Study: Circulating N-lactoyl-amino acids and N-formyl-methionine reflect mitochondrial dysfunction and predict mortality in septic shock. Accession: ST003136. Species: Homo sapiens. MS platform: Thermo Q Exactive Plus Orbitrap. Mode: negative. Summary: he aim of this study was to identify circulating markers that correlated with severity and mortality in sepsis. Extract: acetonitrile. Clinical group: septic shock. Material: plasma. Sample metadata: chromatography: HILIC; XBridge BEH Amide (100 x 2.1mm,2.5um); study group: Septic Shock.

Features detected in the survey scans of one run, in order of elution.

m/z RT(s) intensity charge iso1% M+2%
485.936 547 5.7e4 - - -
191.107 547 4.1e4 - - -
273.891 549 4.9e4 - - -
191.011 550 6.5e4 - - -
116.929 551 6.1e5 - - -
91.030 551 1.7e5 - - -
200.986 555 1.3e5 - - -
411.043 555 4.0e4 - - -
116.983 556 7.5e4 - - -
461.965 556 5.3e4 - - -
190.018 559 5.1e4 - - -
191.011 560 5.6e4 - - -
155.002 563 8.8e5 - - -
191.013 566 5.2e4 - - -
298.932 575 9.8e4 - - -
88.004 592 4.0e4 - - -
135.030 594 3.6e5 - - -
172.953 598 4.7e4 - - -
155.002 602 8.2e5 - - -
129.019 602 3.3e5 - - -
117.019 606 8.7e4 - - -
156.991 609 4.9e5 - - -
122.025 614 8.9e4 - - -
282.958 618 1.5e5 - - -
117.019 623 7.8e4 - - -
122.025 630 9.3e4 - - -
135.030 641 2.5e5 - - -
247.990 643 5.1e4 - - -
223.020 649 1.4e5 - - -
99.009 650 5.5e4 - - -
122.025 654 9.3e4 - - -
135.030 662 2.4e5 - - -
178.973 666 4.6e5 - - -
305.023 666 8.9e4 - - -
380.935 666 4.8e4 - - -
156.991 667 5.3e5 - - -
260.976 667 1.7e5 1 7 -
122.025 667 8.6e4 - - -
194.947 667 7.3e4 - - -
364.961 667 7.1e4 - - -
122.025 675 9.0e4 - - -
256.950 675 4.2e4 - - -
122.025 683 9.3e4 - - -
178.973 692 4.4e5 - - -
278.932 694 4.3e4 - - -
117.019 695 7.6e4 - - -
246.950 695 4.3e4 - - -
216.929 698 8.6e4 - - -
174.947 707 2.9e5 - - -
111.009 737 3.8e5 - - -
191.011 737 4.3e4 - - -
135.030 752 1.9e5 - - -
234.914 752 5.8e4 - - -
252.925 757 9.1e4 - - -
135.030 764 1.8e5 - - -
135.030 770 1.6e5 - - -
135.030 791 1.5e5 - - -
135.030 799 1.4e5 - - -
255.881 805 7.2e4 - - -
143.916 807 2.2e5 - - -
273.891 810 1.7e5 - - -
135.030 814 1.4e5 - - -
99.926 814 9.6e4 - - -
216.854 818 5.3e4 - - -
135.030 824 1.3e5 - - -
195.906 834 8.5e5 - - -
272.884 834 8.5e5 - - -
273.883 834 1.6e5 - - -
274.881 834 7.0e4 - - -
284.920 834 6.3e4 - - -
194.915 834 3.9e4 - - -
192.912 835 2.6e5 - - -
117.929 838 3.6e5 1 9 -
196.904 838 2.1e5 - - -
350.861 838 1.5e5 - - -
118.927 838 9.0e4 - - -
196.910 838 6.5e4 - - -
270.889 838 4.7e4 - - -
351.860 838 4.1e4 - - -
114.934 839 1.7e5 - - -
234.976 839 6.2e4 - - -
234.922 843 6.2e4 - - -
199.007 844 1.0e5 - - -
292.946 846 1.7e5 - - -
90.010 846 1.2e5 - - -
233.924 846 1.0e5 - - -
233.978 846 6.4e4 1 22 -
370.869 846 5.5e4 - - -
293.176 848 3.6e5 1 21 -
248.974 848 1.3e5 - - -
467.141 848 5.5e4 1 21 -
132.020 850 5.5e4 - - -
115.040 852 1.2e5 - - -
304.928 852 1.1e5 - - -
232.979 854 5.7e5 - - -
265.148 854 1.3e5 - - -
227.202 854 9.4e4 - - -
167.984 854 9.0e4 - - -
199.171 854 7.2e4 - - -
297.153 854 5.1e4 - - -
94.030 854 4.8e4 - - -
227.005 855 4.6e5 1 4 8
325.185 855 1.9e5 1 15 -
92.026 855 1.4e5 - - -
106.041 855 1.3e5 - - -
311.169 855 1.3e5 - - -
220.971 855 1.1e5 - - -
244.961 855 1.0e5 - - -
87.020 855 9.6e4 - - -
124.040 855 8.4e4 - - -
156.002 855 7.4e4 - - -
241.218 855 6.1e4 - - -
297.244 855 3.9e4 - - -
118.041 856 1.3e5 - - -
109.041 856 1.3e5 - - -
130.041 856 8.6e4 - - -
120.057 856 8.0e4 - - -
285.990 856 7.3e4 - - -
116.026 856 7.1e4 - - -
339.200 856 7.0e4 - - -
281.249 856 6.8e4 - - -
100.004 856 6.6e4 - - -
168.981 856 6.0e4 - - -
144.057 856 5.9e4 - - -
157.052 856 4.8e4 - - -
269.249 856 4.4e4 - - -
283.265 857 8.1e5 1 18 -
83.025 857 4.6e5 - - -
91.030 857 3.6e5 - - -
352.213 857 9.0e4 1 25 -
132.057 857 5.2e4 - - -
171.067 857 4.4e4 - - -
235.122 857 4.2e4 - - -
134.047 859 7.9e4 - - -
167.021 859 7.7e4 - - -
142.041 859 6.2e4 - - -
122.025 860 1.1e5 - - -
74.025 860 8.0e4 - - -
156.999 860 4.5e4 - - -
232.925 861 6.4e5 - - -
329.031 861 6.0e4 - - -
128.045 861 4.5e4 - - -
336.965 861 4.1e4 - - -
166.984 863 8.7e5 1 2 -
222.968 863 3.9e4 - - -
391.289 864 6.0e4 - - -
143.071 864 5.4e4 - - -
228.005 864 4.5e4 - - -
172.951 864 4.4e4 - - -
119.035 867 3.3e5 - - -
172.951 867 3.9e4 - - -
99.020 868 1.1e5 - - -
313.931 869 9.1e4 - - -
246.982 871 1.2e5 - - -
116.973 871 5.6e4 - - -
328.985 871 3.9e4 - - -
118.918 875 1.2e5 - - -
204.971 880 8.8e4 - - -
262.955 880 6.7e4 - - -
116.973 880 6.5e4 - - -
220.945 880 6.2e4 - - -
248.987 883 5.9e4 - - -
236.953 884 1.3e5 - - -
313.053 884 8.6e4 1 22 -
374.328 884 6.4e4 - - -
173.958 885 5.6e5 1 16 -
174.955 885 4.0e5 - - -
196.995 886 6.7e5 1 3 -
179.038 886 1.8e5 1 8 -
122.025 886 1.1e5 - - -
102.064 886 5.5e4 - - -
314.929 886 5.1e4 - - -
293.891 886 4.5e4 - - -
287.912 886 3.9e4 - - -
270.935 888 4.2e4 - - -
216.854 888 4.0e4 - - -
254.961 889 2.1e5 - - -
197.994 889 6.9e4 - - -
91.030 890 2.7e5 - - -
286.912 890 2.3e5 - - -
221.031 890 7.8e4 - - -
310.903 892 2.6e5 - - -
256.962 892 9.9e4 - - -
348.935 892 7.2e4 1 22 -
311.902 892 5.1e4 - - -
252.979 892 4.3e4 - - -
154.948 893 8.2e5 - - -
73.030 893 5.5e5 - - -
155.947 893 9.1e4 1 16 -
474.843 893 5.7e4 1 38 28
414.876 893 5.4e4 1 30 -
360.935 893 4.9e4 - - -
252.925 893 4.7e4 - - -
396.866 894 7.0e4 1 34 -
186.077 894 4.1e4 - - -
210.932 896 4.5e5 - - -
292.892 896 2.2e5 - - -
335.903 896 1.1e5 - - -
250.982 896 1.1e5 - - -
156.944 896 5.2e4 - - -
267.091 896 4.4e4 - - -
334.939 896 4.0e4 - - -
336.899 897 4.2e5 1 22 14
300.968 897 1.4e5 - - -
209.934 897 1.2e5 1 14 40
288.909 897 9.7e4 - - -
418.902 898 1.1e5 1 27 19
156.013 898 1.0e5 - - -
339.928 898 4.9e4 - - -
198.991 898 4.6e4 - - -
299.972 898 3.9e4 - - -
198.955 900 1.1e5 - - -
102.038 900 7.3e4 - - -
144.067 900 5.3e4 - - -
275.936 900 5.0e4 - - -
87.045 901 1.5e5 - - -
116.973 901 7.3e4 - - -
176.984 902 8.4e4 - - -
340.924 903 1.4e5 - - -
197.093 903 6.0e4 - - -
180.952 903 4.5e4 - - -
85.005 905 5.8e5 - - -
258.921 905 4.1e5 - - -
257.925 905 1.1e5 - - -
116.973 905 8.0e4 - - -
259.921 905 7.5e4 - - -
260.918 906 4.7e4 - - -
276.932 910 2.0e5 - - -
235.954 910 1.8e5 - - -
182.989 910 8.0e4 - - -
85.005 911 7.7e5 - - -
91.031 911 3.9e5 - - -
194.940 917 4.8e4 - - -
97.041 918 4.4e5 - - -
222.991 918 8.4e4 - - -
114.936 918 7.9e4 - - -
119.017 919 8.0e5 - - -
76.970 919 3.2e5 - - -
98.025 919 3.0e5 - - -
212.075 919 2.2e5 - - -
143.108 919 1.3e5 - - -
126.017 919 1.2e5 - - -
159.010 919 9.2e4 - - -
116.960 919 8.3e4 - - -
239.060 919 7.0e4 - - -
298.914 919 5.2e4 - - -
123.057 919 4.2e4 - - -
120.017 919 3.9e4 - - -
144.976 919 3.9e4 - - -
112.986 921 1.4e5 - - -
95.981 921 1.1e5 - - -
353.161 921 8.9e4 1 24 -
98.950 921 6.0e4 - - -
122.968 921 5.3e4 - - -
116.934 921 4.1e4 - - -
100.986 922 2.5e5 - - -
86.025 922 1.7e5 - - -
134.973 922 8.9e4 - - -
135.971 922 7.5e4 - - -
148.041 922 6.7e4 - - -
265.075 922 5.5e4 - - -
256.237 922 5.1e4 - - -
101.981 922 4.9e4 - - -
312.823 923 3.1e5 - - -
283.265 923 1.8e5 1 22 -
191.108 923 1.0e5 1 14 -
281.249 923 6.8e4 - - -
80.012 923 5.8e4 - - -
171.139 923 5.4e4 - - -
215.033 923 5.2e4 - - -
118.005 923 4.3e4 - - -
101.061 925 8.5e5 - - -
91.031 925 4.3e5 - - -
95.025 925 4.0e5 - - -
126.905 925 3.1e5 - - -
93.010 925 3.0e5 1 5 -
96.010 925 1.9e5 - - -
84.009 925 1.4e5 - - -
104.026 925 1.1e5 - - -
139.976 925 5.5e4 - - -
204.914 925 5.3e4 - - -
146.966 925 4.9e4 - - -
74.962 925 4.5e4 - - -
134.895 925 4.0e4 - - -
141.017 927 2.9e5 - - -
134.036 929 1.9e5 - - -
295.808 929 6.2e4 - - -
82.041 929 4.5e4 - - -
